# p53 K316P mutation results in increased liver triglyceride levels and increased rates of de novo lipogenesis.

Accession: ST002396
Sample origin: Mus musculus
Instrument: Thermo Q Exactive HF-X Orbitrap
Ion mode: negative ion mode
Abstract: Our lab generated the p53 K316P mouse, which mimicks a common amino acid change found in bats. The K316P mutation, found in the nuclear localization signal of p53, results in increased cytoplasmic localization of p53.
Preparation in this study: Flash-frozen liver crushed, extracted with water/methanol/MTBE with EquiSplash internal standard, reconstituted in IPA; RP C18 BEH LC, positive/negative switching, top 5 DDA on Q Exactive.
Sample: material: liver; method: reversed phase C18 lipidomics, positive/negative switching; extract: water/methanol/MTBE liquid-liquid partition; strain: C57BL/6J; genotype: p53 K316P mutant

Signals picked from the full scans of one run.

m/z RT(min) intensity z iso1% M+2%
949.7510 14.15 5.4e5 1 55 -
1506.0428 14.15 4.0e5 1 106 -
951.7644 14.15 3.4e5 1 41 -
1375.9657 14.15 2.5e5 1 69 -
291.0072 14.15 1.6e5 - - -
216.9892 14.15 1.6e5 - - -
469.0106 14.15 1.2e5 - - -
572.9981 14.15 1.2e5 - - -
384.9913 14.15 1.1e5 - - -
497.0047 14.15 1.1e5 - - -
344.9975 14.15 1.0e5 - - -
519.0270 14.15 1.0e5 - - -
367.0008 14.15 1.0e5 - - -
454.9951 14.15 9.5e4 - - -
244.9847 14.15 9.1e4 - - -
531.0081 14.15 7.8e4 - - -
509.0432 14.15 7.6e4 - - -
233.0038 14.15 7.3e4 - - -
364.9848 14.15 7.1e4 - - -
898.6068 14.17 1.7e5 - - -
368.9977 14.17 1.7e5 - - -
296.9971 14.17 1.4e5 - - -
1528.0281 14.17 1.4e5 - - -
493.0299 14.17 1.2e5 - - -
403.0013 14.17 1.1e5 - - -
615.0468 14.17 1.0e5 - - -
218.9880 14.17 9.4e4 - - -
450.9830 14.17 8.8e4 - - -
467.0330 14.17 8.8e4 - - -
483.0460 14.17 8.6e4 - - -
422.9890 14.17 7.4e4 - - -
1502.0072 14.20 4.2e5 1 96 -
1491.9563 14.20 2.4e5 1 77 -
978.8460 14.20 2.4e5 - - -
405.0166 14.20 1.7e5 - - -
794.5723 14.20 1.4e5 - - -
240.9897 14.20 1.2e5 - - -
1185.8352 14.20 1.1e5 - - -
475.0198 14.20 9.9e4 - - -
305.0230 14.20 8.1e4 - - -
